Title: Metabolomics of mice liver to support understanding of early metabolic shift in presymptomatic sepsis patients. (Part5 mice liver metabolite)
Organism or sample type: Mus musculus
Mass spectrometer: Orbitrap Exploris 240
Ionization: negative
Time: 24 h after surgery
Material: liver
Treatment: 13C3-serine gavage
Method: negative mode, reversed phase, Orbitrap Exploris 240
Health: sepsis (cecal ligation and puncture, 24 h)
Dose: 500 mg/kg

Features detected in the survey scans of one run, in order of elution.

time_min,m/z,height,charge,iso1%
5.24,311.974,2.3e5,-,-
5.24,313.971,1.5e5,-,-
5.24,293.055,1.5e5,-,-
5.24,323.999,1.0e5,-,-
5.24,320.074,9.9e4,-,-
5.24,410.157,8.9e4,-,-
5.24,138.907,8.8e4,-,-
5.24,287.034,8.7e4,-,-
5.24,402.001,6.9e4,-,-
5.24,295.052,5.6e4,-,-
5.25,257.078,2.5e5,-,-
5.25,307.856,1.2e5,-,-
5.25,266.090,1.2e5,-,-
5.25,316.151,9.9e4,-,-
5.25,542.306,7.1e4,-,-
5.25,381.943,6.4e4,-,-
5.26,217.866,3.3e5,-,-
5.26,127.870,2.7e5,-,-
5.26,281.114,1.9e5,-,-
5.26,211.918,1.4e5,-,-
5.26,231.871,9.0e4,-,-
5.26,163.941,8.2e4,-,-
5.26,167.928,7.6e4,-,-
5.26,223.902,6.7e4,-,-
5.27,538.165,1.2e5,-,-
5.27,182.897,9.5e4,-,-
5.28,332.147,7.0e4,-,-
5.29,89.024,3.8e5,-,-
5.29,344.183,3.1e5,-,-
5.29,357.961,2.0e5,-,-
5.29,321.985,1.5e5,-,-
5.29,359.958,1.2e5,-,-
5.29,396.026,1.1e5,-,-
5.29,385.998,9.8e4,-,-
5.29,375.969,9.4e4,-,-
5.29,429.210,7.8e4,-,-
5.29,407.193,6.2e4,-,-
5.29,331.178,5.7e4,-,-
5.31,102.949,3.4e5,-,-
5.31,233.097,3.1e5,-,-
5.31,340.005,2.8e5,-,-
5.31,342.002,1.8e5,-,-
5.31,531.222,1.6e5,1,35
5.31,305.036,1.1e5,-,-
5.31,343.010,9.4e4,-,-
5.32,400.232,1.6e5,-,-
5.32,341.013,1.5e5,-,-
5.32,315.065,1.2e5,-,-
5.32,486.269,6.9e4,-,-
5.33,427.991,2.6e5,1,25
5.33,346.162,1.8e5,-,-
5.33,417.962,1.8e5,1,18
5.33,482.918,1.4e5,1,25
5.33,374.961,7.2e4,-,-
5.33,258.146,5.2e4,-,-
5.34,382.993,3.9e5,1,16
5.34,407.933,3.2e5,1,31
5.34,295.094,2.8e5,-,-
5.34,351.056,2.0e5,-,-
5.34,372.964,1.9e5,-,-
5.34,151.027,1.8e5,-,-
5.34,346.064,1.3e5,-,-
5.34,277.083,1.3e5,-,-
5.34,354.131,1.2e5,-,-
5.34,387.189,1.0e5,-,-
5.34,447.058,8.7e4,-,-
5.34,374.157,7.7e4,-,-
5.34,287.082,7.7e4,-,-
5.34,290.118,7.7e4,-,-
5.34,299.919,7.5e4,-,-
5.34,450.981,6.6e4,-,-
5.34,423.997,5.9e4,-,-
5.35,275.958,1.1e5,-,-
5.35,255.900,9.4e4,-,-
5.35,344.076,9.2e4,-,-
5.35,267.074,9.0e4,-,-
5.35,87.045,8.5e4,-,-
5.35,366.167,6.9e4,-,-
5.35,220.931,6.8e4,-,-
5.36,721.401,2.6e5,1,38
5.36,292.130,2.5e5,-,-
5.36,316.151,1.0e5,-,-
5.36,265.929,8.7e4,-,-
5.36,387.225,7.9e4,-,-
5.36,257.897,6.2e4,-,-
5.37,330.167,1.4e5,-,-
5.37,301.131,7.9e4,1,21
5.37,414.247,6.8e4,-,-
5.38,380.082,1.4e5,1,18
5.38,312.095,1.3e5,-,-
5.38,338.859,7.1e4,-,-
5.38,390.954,6.8e4,-,-
5.38,469.959,5.5e4,-,-
5.38,459.930,5.3e4,-,-
5.39,292.167,2.8e5,1,14
5.39,378.134,2.3e5,-,-
5.42,387.189,1.2e5,-,-
5.42,360.178,7.6e4,-,-
5.42,248.904,5.5e4,-,-
5.43,127.870,3.2e5,-,-
5.43,227.894,3.2e5,-,-
5.43,137.899,2.4e5,-,-
5.43,389.984,2.2e5,1,18
5.43,219.845,2.1e5,-,-
5.43,207.837,1.8e5,-,-
5.43,211.918,1.7e5,-,-
5.43,400.013,1.7e5,-,-
5.43,221.842,1.5e5,-,-
5.43,197.902,1.5e5,-,-
5.43,410.042,1.3e5,-,-
5.43,177.957,1.3e5,-,-
5.43,255.822,8.6e4,-,-
5.43,357.961,8.6e4,-,-
5.43,167.928,8.4e4,-,-
5.43,163.847,7.6e4,-,-
5.43,257.819,7.0e4,-,-
5.43,197.808,6.4e4,-,-
5.43,223.902,6.1e4,-,-
5.43,238.875,5.9e4,-,-
5.43,219.863,5.9e4,-,-
5.43,213.915,5.7e4,-,-
5.43,195.811,5.4e4,-,-
5.44,170.833,1.1e5,-,-
5.44,233.097,1.0e5,-,-
5.44,489.221,7.7e4,-,-
5.44,199.899,5.6e4,-,-
5.44,359.958,5.1e4,-,-
5.45,126.881,2.9e5,-,-
5.45,170.871,2.7e5,-,-
5.45,183.848,2.0e5,-,-
5.45,430.181,1.9e5,-,-
5.45,441.053,1.7e5,-,-
5.45,172.868,1.7e5,-,-
5.45,187.861,1.7e5,-,-
5.45,185.845,1.4e5,-,-
5.45,451.082,1.2e5,-,-
5.45,238.858,1.1e5,-,-
5.45,189.858,1.1e5,-,-
5.45,443.050,1.1e5,-,-
5.45,138.907,1.0e5,-,-
5.45,248.887,9.7e4,-,-
5.45,461.111,9.4e4,-,-
5.45,197.890,9.2e4,-,-
5.45,231.871,8.5e4,-,-
5.45,336.157,6.7e4,-,-
5.45,388.173,6.0e4,-,-
5.45,203.906,5.2e4,-,-
5.46,336.859,2.9e5,-,-
5.46,279.099,2.4e5,-,-
5.46,229.874,2.4e5,-,-
5.46,128.878,1.8e5,-,-
5.46,205.840,1.5e5,-,-
5.46,326.830,1.3e5,1,13
5.46,193.877,1.1e5,-,-
5.46,549.305,1.0e5,-,-
5.46,153.900,8.7e4,-,-
5.46,258.916,8.3e4,-,-
5.46,149.887,8.2e4,-,-
5.46,240.855,8.1e4,-,-
5.46,209.834,6.3e4,-,-
5.46,172.830,6.0e4,-,-
5.46,265.851,5.4e4,-,-
5.47,180.900,2.9e5,-,-
5.47,136.910,2.8e5,-,-
5.47,221.947,2.8e5,1,4
5.47,180.973,1.4e5,-,-
5.47,182.897,9.8e4,-,-
5.47,257.914,8.9e4,-,-
5.47,123.902,8.2e4,-,-
5.47,168.836,6.7e4,-,-
5.47,92.920,6.7e4,-,-
5.47,320.886,6.6e4,-,-
5.47,161.850,6.5e4,-,-
5.47,359.184,6.4e4,-,-
5.47,163.929,6.2e4,-,-
5.47,207.919,5.2e4,-,-
5.47,129.867,5.2e4,-,-
5.49,386.118,1.7e5,-,-
5.49,317.091,6.4e4,-,-
5.50,286.177,2.2e5,-,-
5.50,430.210,1.2e5,-,-
5.50,309.013,1.0e5,-,-
5.50,385.032,1.0e5,-,-
5.50,315.049,8.9e4,-,-
5.50,330.022,7.5e4,-,-
5.50,302.136,7.2e4,-,-
5.51,558.161,3.7e5,-,-
5.51,662.158,3.6e5,1,31
5.51,299.992,3.4e5,-,-
5.51,461.220,2.9e5,-,-
5.51,307.016,2.8e5,-,-
5.51,434.140,2.8e5,-,-
5.51,273.055,2.8e5,-,-
5.51,435.147,2.7e5,-,-
5.51,394.162,2.6e5,-,-
5.51,400.179,2.3e5,-,-
5.51,360.177,2.2e5,-,-
5.51,442.173,1.8e5,1,32
5.51,352.101,1.6e5,1,16
5.51,363.050,1.6e5,-,-
